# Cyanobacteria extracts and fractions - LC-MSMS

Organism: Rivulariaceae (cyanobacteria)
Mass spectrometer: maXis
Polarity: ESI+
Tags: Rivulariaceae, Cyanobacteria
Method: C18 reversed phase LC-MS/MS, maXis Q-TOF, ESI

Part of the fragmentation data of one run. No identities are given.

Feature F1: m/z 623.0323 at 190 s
m/z        intensidad
=====================
289.930    5
331.943    9
351.950    6
393.963    17
413.969    10
415.966    11
455.982    13
457.977    5
475.990    17
477.985    29
527.745    7
528.248    4
540.004    81
541.005    9
558.017    26
623.031    100

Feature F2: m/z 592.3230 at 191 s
m/z        intensidad
=====================
70.029     12
140.081    100
141.084    12
150.066    66
151.070    5
168.079    74
169.081    9
186.092    4
187.100    6
215.100    19
223.126    8
243.097    21
244.098    6
251.124    10
261.145    9
295.153    9
334.166    21
335.171    5
352.176    8
420.184    12
436.235    9
437.236    5
451.252    6
499.770    9
500.270    4
557.296    7
557.804    5
578.325    8

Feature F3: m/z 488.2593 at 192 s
m/z        intensidad
=====================
70.027     10
91.022     6
114.063    13
140.080    26
142.060    24
150.067    100
151.067    8
168.078    13
170.073    26
185.070    8
187.098    8
215.099    12
226.141    11
243.096    7
250.104    12
251.126    13
270.168    6
274.129    18
295.149    13
298.139    6
298.161    7
308.119    9
308.149    18
327.142    6
376.713    9
468.253    6
469.271    6
485.109    15

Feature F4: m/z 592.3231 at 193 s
m/z        intensidad
=====================
70.028     12
140.081    100
141.084    8
150.066    63
151.068    6
168.079    64
169.083    5
186.093    7
187.101    6
215.098    19
223.127    12
243.096    22
251.124    12
271.117    5
295.156    9
334.166    25
335.170    5
352.176    6
420.191    7
436.238    7
451.251    5
485.772    5
499.764    6
557.301    5
578.326    4

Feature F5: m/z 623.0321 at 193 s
m/z        intensidad
=====================
289.930    5
331.943    8
351.950    7
393.963    16
413.970    10
415.966    11
455.982    14
457.977    5
475.989    17
477.985    26
527.748    4
540.003    75
541.007    8
558.015    23
559.019    3
623.032    100

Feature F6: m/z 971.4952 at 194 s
m/z        intensidad
=====================
70.028     5
140.081    31
150.066    18
168.079    44
215.100    15
243.096    39
244.100    5
251.123    100
252.126    12
271.115    10
272.119    4
295.155    10
298.143    7
326.137    10
334.163    18
335.170    6
352.171    4
386.200    4
417.207    41
418.209    12
420.186    85
421.191    20
422.194    6
503.225    22
504.228    10
953.479    20
954.484    14

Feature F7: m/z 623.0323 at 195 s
m/z        intensidad
=====================
289.929    6
331.943    10
351.952    6
393.963    16
395.959    4
413.970    9
415.966    11
455.982    15
457.980    4
475.989    18
477.985    31
478.979    4
540.004    85
541.007    11
558.015    26
623.031    100

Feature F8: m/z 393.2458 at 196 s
m/z        intensidad
=====================
100.080    100
101.084    5
114.097    5
138.065    22
148.999    7
154.098    24
155.100    5
170.094    60
171.097    5
186.128    12
188.032    96
189.035    14
205.060    17
227.157    4
292.179    4

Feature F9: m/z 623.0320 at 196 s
m/z        intensidad
=====================
125.964    4
289.930    5
312.103    4
331.943    8
351.951    6
393.963    16
413.969    11
415.966    11
455.982    13
457.978    5
475.990    19
477.984    30
478.986    4
540.004    80
541.008    9
558.014    25
623.032    100

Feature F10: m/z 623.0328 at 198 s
m/z        intensidad
=====================
125.964    5
269.922    5
287.932    4
289.931    6
290.913    4
291.927    5
312.101    8
329.946    4
331.944    10
351.950    8
353.946    4
393.962    24
395.959    4
413.970    12
415.966    12
455.983    21
457.979    6
475.990    23
477.984    38
478.979    4
540.004    93
541.006    11
558.015    33
623.032    100

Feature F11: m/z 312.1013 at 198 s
m/z        intensidad
=====================
269.093    100
270.096    18
312.101    11

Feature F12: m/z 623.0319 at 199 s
m/z        intensidad
=====================
269.923    4
289.930    7
331.943    11
333.939    4
351.950    7
353.945    4
373.957    5
393.963    21
413.969    11
415.966    14
455.982    15
457.978    6
475.990    20
477.986    36
478.988    4
540.003    91
541.005    9
558.015    31
559.015    4
623.032    100

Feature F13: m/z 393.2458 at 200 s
m/z        intensidad
=====================
93.033     5
95.021     5
100.080    100
101.084    8
114.100    5
123.049    5
135.070    4
138.065    40
148.998    38
154.099    21
170.093    68
170.122    5
171.098    8
177.069    12
186.129    8
187.127    5
188.031    76
189.035    9
195.100    5
205.062    25
207.080    8
225.024    5
231.048    5
260.147    7
280.977    5
292.178    8
328.981    5
391.237    8

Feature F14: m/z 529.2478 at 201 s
m/z        intensidad
=====================
140.080    6
150.066    47
151.068    3
168.081    3
286.117    4
308.118    27
309.122    6
317.138    4
346.147    4
363.132    3
368.163    7
382.166    5
391.169    5
395.172    3
439.689    4
448.692    8
449.192    10
461.701    4
470.703    6
498.236    3
498.729    4
507.234    11
507.733    11
508.235    4
520.240    8
520.745    8
521.246    4
529.248    100

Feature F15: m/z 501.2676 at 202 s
m/z        intensidad
=====================
140.081    39
146.091    9
150.066    100
151.072    13
168.078    26
170.073    9
215.096    7
226.137    13
243.098    7
252.155    6
254.132    10
274.130    36
295.153    12
298.164    13
308.119    10
334.166    10
335.179    7
352.174    8
366.201    7
389.721    21
390.222    11
468.251    7
476.224    6
489.234    8
489.735    10
498.238    65
498.738    37
499.237    21

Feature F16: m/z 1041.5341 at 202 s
m/z        intensidad
=====================
243.095    2
326.159    1
351.050    1
353.179    1
500.103    2
501.106    1
529.246    3
529.740    1
580.736    1
668.347    1
688.659    1
741.210    1
951.454    7
952.460    5
953.456    2
957.475    2
979.515    1
980.521    1
995.477    1
997.504    4
997.620    1
998.505    1
1023.522   2
1024.517   1
1039.510   1
1041.535   100

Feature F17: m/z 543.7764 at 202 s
m/z        intensidad
=====================
114.062    32
120.053    11
142.059    66
150.066    100
153.042    11
167.061    11
170.073    48
197.109    30
215.118    33
216.104    10
225.106    17
243.098    14
247.140    30
250.106    22
268.112    10
295.152    14
308.118    9
308.150    22
326.156    19
361.686    33
362.187    11
384.206    19
391.187    57
392.195    25
409.200    15
410.202    9
425.236    18
508.271    11

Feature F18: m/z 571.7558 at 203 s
m/z        intensidad
=====================
72.046     4
150.066    34
168.079    4
227.984    8
229.981    5
271.098    4
308.115    20
331.121    6
354.131    6
393.151    8
424.666    7
433.668    24
434.169    14
442.671    8
478.209    4
483.205    16
483.706    8
492.209    100
492.711    70
493.210    16
494.209    6
541.204    5
571.759    30

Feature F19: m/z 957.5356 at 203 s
m/z        intensidad
=====================
140.083    10
150.066    42
168.076    10
181.079    7
181.114    13
209.110    56
251.122    41
268.115    14
274.136    8
292.152    8
295.155    7
336.182    5
386.198    100
387.202    32
417.205    9
419.220    7
420.185    5
421.185    9
437.236    10
438.238    5
469.237    8
503.287    7
691.033    5
731.404    10
770.413    14
771.409    6
939.523    27
940.532    12

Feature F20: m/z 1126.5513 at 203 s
m/z        intensidad
=====================
168.077    2
243.098    1
351.043    1
352.181    1
396.951    1
408.206    1
420.182    2
661.316    1
708.349    1
967.465    22
968.464    6
969.451    3
996.498    1
1032.381   1
1033.372   4
1034.382   2
1037.391   1
1037.467   2
1038.382   2
1060.452   1
1077.405   1
1108.558   1
1110.582   2
1126.550   100

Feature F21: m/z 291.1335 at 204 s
m/z        intensidad
=====================
79.993     5
84.924     8
95.016     10
103.024    8
105.039    5
117.040    6
123.050    12
144.053    8
149.034    6
151.052    16
152.920    5
158.903    9
159.095    6
170.935    7
189.103    7
202.141    6
228.077    7
241.082    13
271.128    11
291.134    100

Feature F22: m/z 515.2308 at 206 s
m/z        intensidad
=====================
142.059    5
150.067    91
151.070    10
170.075    6
170.094    6
184.031    7
303.117    5
308.115    46
309.120    11
332.134    5
354.147    12
354.650    6
368.145    7
377.152    6
434.675    10
447.684    7
448.181    8
456.688    15
457.189    9
465.693    5
466.195    6
484.711    6
493.217    9
493.717    9
505.207    10
506.224    20
506.725    12
515.231    100

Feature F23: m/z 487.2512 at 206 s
m/z        intensidad
=====================
120.052    15
142.097    32
150.066    100
151.069    18
158.073    8
167.058    15
170.073    55
170.095    42
173.068    8
179.060    9
187.101    10
215.099    27
224.084    12
243.093    11
268.114    49
271.152    7
295.153    17
298.145    14
308.120    7
321.145    8
326.139    7
339.156    8
371.208    7
384.710    8
385.208    8
419.220    10
437.234    10
482.236    7

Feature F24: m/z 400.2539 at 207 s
m/z        intensidad
=====================
114.098    100
115.101    9
138.065    18
154.098    18
170.094    35
186.127    9
188.031    72
189.035    10
205.059    12

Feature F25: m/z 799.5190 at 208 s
m/z        intensidad
=====================
114.098    100
115.101    7
154.098    8
170.094    10
188.032    44
189.035    6
205.060    82
206.063    12
241.175    6
292.179    5
374.181    19
464.234    6
496.259    17
497.262    6
559.330    32
560.333    12
767.492    84
768.496    37
769.496    13
799.518    49

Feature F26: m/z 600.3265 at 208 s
m/z        intensidad
=====================
70.028     10
116.042    5
120.052    8
140.081    100
141.085    6
150.067    72
151.070    8
168.079    71
169.082    8
178.064    12
206.061    10
215.098    9
223.125    6
251.122    12
295.151    7
313.131    7
325.143    12
334.166    12
417.205    10
423.229    6
436.240    18
438.244    12
451.243    5
526.786    12
527.294    7
565.302    8
598.339    10
600.330    10

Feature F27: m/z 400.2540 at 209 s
m/z        intensidad
=====================
114.098    100
115.102    7
138.065    23
154.098    21
170.095    42
186.128    11
188.031    73
189.035    9
205.059    12
260.150    4
400.258    4

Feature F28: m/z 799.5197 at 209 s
m/z        intensidad
=====================
114.098    100
115.100    6
154.099    9
170.095    6
188.032    49
189.034    7
205.060    82
206.063    11
207.058    5
241.175    7
292.179    4
356.175    4
374.181    17
375.182    9
464.230    8
496.260    15
497.263    7
559.329    34
560.333    15
767.492    86
768.495    50
769.501    14
770.496    4
799.519    47

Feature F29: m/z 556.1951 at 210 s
m/z        intensidad
=====================
227.984    42
228.987    6
229.983    43
273.110    7
282.117    8
295.124    7
304.130    6
333.143    9
355.156    9
369.153    11
378.161    12
386.031    31
388.029    23
476.145    6
497.653    7
507.219    13
524.174    6
525.179    8
533.180    14
533.685    6
534.182    15
534.681    8
545.237    17
546.188    14
546.239    7
547.190    13
547.693    7
556.195    100

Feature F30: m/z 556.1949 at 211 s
m/z        intensidad
=====================
142.061    8
227.984    54
229.983    67
230.987    11
273.110    12
282.117    13
295.124    8
333.138    10
355.127    8
355.154    15
355.659    8
378.157    15
386.027    33
387.031    8
388.029    33
405.175    8
496.651    9
507.222    18
524.176    9
533.182    13
534.175    19
534.682    10
545.238    25
546.190    15
546.233    8
547.188    19
547.693    13
556.194    100

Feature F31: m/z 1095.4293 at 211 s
m/z        intensidad
=====================
150.066    6
308.148    8
386.200    14
580.335    4
1093.430   100
1095.430   96

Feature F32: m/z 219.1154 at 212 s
m/z        intensidad
=====================
62.024     6
73.988     18
84.925     8
86.062     100
90.021     5
105.038    7
129.043    4
130.059    22
134.929    8
142.966    7
156.037    14
160.979    15
175.121    6

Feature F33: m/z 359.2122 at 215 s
m/z        intensidad
=====================
105.039    18
107.055    6
109.071    100
110.075    9
127.084    6
128.032    6
133.074    12
137.069    4
143.059    23
146.049    10
161.072    25
189.071    12
278.175    4
341.205    5
357.255    4
359.208    7

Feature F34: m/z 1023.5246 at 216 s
m/z        intensidad
=====================
150.065    9
167.060    1
170.095    1
215.097    1
243.096    2
268.118    1
295.152    2
297.168    1
308.153    1
325.143    1
336.182    5
337.189    1
354.194    4
355.194    1
409.198    2
420.186    16
421.186    5
422.196    1
447.258    1
467.282    4
468.284    1
761.437    1
906.461    1
1005.508   2
1006.500   1
1007.528   1
1023.524   100

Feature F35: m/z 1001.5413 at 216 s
m/z        intensidad
=====================
140.081    25
150.067    8
168.079    34
169.083    5
215.100    8
243.096    20
251.124    25
295.153    7
334.166    100
335.168    22
356.188    8
419.256    5
420.186    50
421.190    10
447.256    63
448.259    17
533.272    12
534.280    4
650.354    6
689.369    5
715.386    8
733.394    14
734.399    6
983.527    14
984.534    8
985.533    4

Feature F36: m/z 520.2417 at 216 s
m/z        intensidad
=====================
70.028     5
114.098    32
140.081    10
150.067    61
151.068    8
166.065    5
170.074    5
286.123    9
299.122    13
308.118    43
309.124    8
350.147    8
359.159    12
359.663    8
373.158    12
382.167    6
395.173    6
408.676    5
453.202    5
455.256    9
461.699    23
462.203    10
470.707    6
471.205    5
511.239    12
511.735    7
518.361    6
520.240    100

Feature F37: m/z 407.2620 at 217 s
m/z        intensidad
=====================
93.037     4
105.039    4
114.097    100
115.102    9
120.053    4
138.064    20
151.051    7
154.097    20
159.094    7
170.095    43
171.095    7
183.097    4
186.127    16
188.032    74
189.035    15
199.093    5
205.060    11
231.093    25
260.149    6
331.154    5
405.215    9

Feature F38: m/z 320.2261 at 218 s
m/z        intensidad
=====================
79.017     2
84.926     3
91.020     2
105.039    46
106.044    4
130.972    2
134.069    2
147.094    2
161.072    2
162.950    5
180.963    3
200.124    3
216.158    6
320.225    100

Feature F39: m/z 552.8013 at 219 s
m/z        intensidad
=====================
70.028     11
136.085    16
140.081    100
141.085    8
150.066    65
151.070    7
153.113    9
168.079    78
181.112    33
186.090    14
186.127    12
209.109    19
250.103    7
251.123    23
264.157    9
274.126    9
295.151    15
334.165    23
408.244    8
415.237    11
417.206    37
418.207    11
435.221    9
436.237    23
437.243    9
450.261    14
450.763    7
451.252    8

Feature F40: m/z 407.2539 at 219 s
m/z        intensidad
=====================
105.039    16
114.098    100
119.057    28
123.051    17
131.058    26
132.064    20
133.074    20
138.065    21
143.059    38
145.073    19
147.090    16
151.050    24
154.099    24
155.062    16
157.077    30
159.057    23
159.092    31
161.072    17
169.077    23
170.094    48
171.094    24
183.096    15
188.032    74
199.089    25
209.110    17
229.103    17
405.215    30
407.252    89

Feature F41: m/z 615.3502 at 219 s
m/z        intensidad
=====================
140.080    100
141.084    11
150.065    71
166.063    8
168.079    66
208.075    10
215.099    11
223.125    9
227.981    8
229.982    14
251.125    13
297.150    8
334.169    13
436.238    17
453.769    10
482.200    9
499.213    15
499.718    10
522.797    13
529.191    12
532.163    14
532.667    34
533.163    16
541.814    11
580.336    8
612.211    9
612.708    9
615.356    11

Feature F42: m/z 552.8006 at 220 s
m/z        intensidad
=====================
70.028     12
136.086    18
140.081    100
141.084    8
150.066    55
153.114    9
168.079    86
169.082    11
181.112    36
186.092    11
186.128    12
209.109    16
223.126    11
251.123    22
264.155    6
274.129    12
295.152    10
334.166    19
352.176    7
415.237    9
417.208    38
418.207    9
435.218    11
436.239    25
437.243    6
450.259    13
450.761    8
451.250    6

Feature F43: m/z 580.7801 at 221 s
m/z        intensidad
=====================
140.081    13
150.066    16
166.062    5
168.079    9
274.130    8
417.206    5
429.683    7
479.220    6
488.225    100
488.726    65
489.228    17
580.780    35

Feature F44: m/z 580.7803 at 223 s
m/z        intensidad
=====================
140.081    11
150.066    16
168.079    10
274.130    8
429.684    6
479.220    6
488.225    100
488.727    60
489.228    17
489.728    4
580.780    33

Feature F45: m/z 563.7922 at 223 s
m/z        intensidad
=====================
70.028     13
136.085    16
140.081    100
141.085    8
150.066    65
151.069    8
153.114    7
168.079    84
169.081    10
181.112    36
186.091    10
186.128    12
209.109    17
223.126    9
251.123    16
264.155    7
274.130    9
295.152    12
334.165    16
415.236    7
417.206    36
418.209    9
435.219    10
436.241    22
437.243    7
450.259    13
451.253    8
529.272    6

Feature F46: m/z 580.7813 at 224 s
m/z        intensidad
=====================
70.028     5
120.052    4
140.081    35
150.066    35
168.079    30
170.074    6
186.091    6
215.099    13
220.115    4
223.126    4
243.096    7
251.124    6
274.130    7
295.153    5
327.141    5
334.165    8
417.206    13
418.212    4
429.684    5
436.239    9
467.252    5
479.219    5
488.225    100
488.726    59
489.228    17
489.730    4
580.780    32

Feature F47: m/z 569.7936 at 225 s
m/z        intensidad
=====================
70.028     14
120.052    11
140.081    100
141.084    10
150.066    59
151.069    7
168.079    92
169.082    10
170.074    21
186.091    12
187.101    10
215.099    37
220.115    11
223.126    11
243.097    18
251.123    20
295.153    13
308.116    8
334.167    21
352.177    7
417.207    46
418.211    14
432.230    7
435.219    12
436.238    26
451.251    8
467.253    11
467.756    8

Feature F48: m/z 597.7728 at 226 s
m/z        intensidad
=====================
150.067    13
308.116    6
446.677    7
447.179    4
496.213    6
496.714    4
505.218    100
505.720    63
506.221    21
506.722    5
597.773    34

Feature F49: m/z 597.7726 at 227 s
m/z        intensidad
=====================
150.066    13
308.116    6
446.677    7
447.178    4
496.212    6
505.218    100
505.720    61
506.221    19
506.721    4
597.774    33

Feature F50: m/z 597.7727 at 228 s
m/z        intensidad
=====================
150.066    14
308.117    7
446.677    7
447.179    5
496.212    6
505.218    100
505.720    63
506.221    20
506.722    5
597.773    34

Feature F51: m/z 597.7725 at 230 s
m/z        intensidad
=====================
150.066    15
308.117    7
446.677    7
447.179    5
496.211    6
505.218    100
505.719    63
506.221    20
506.721    4
597.773    34
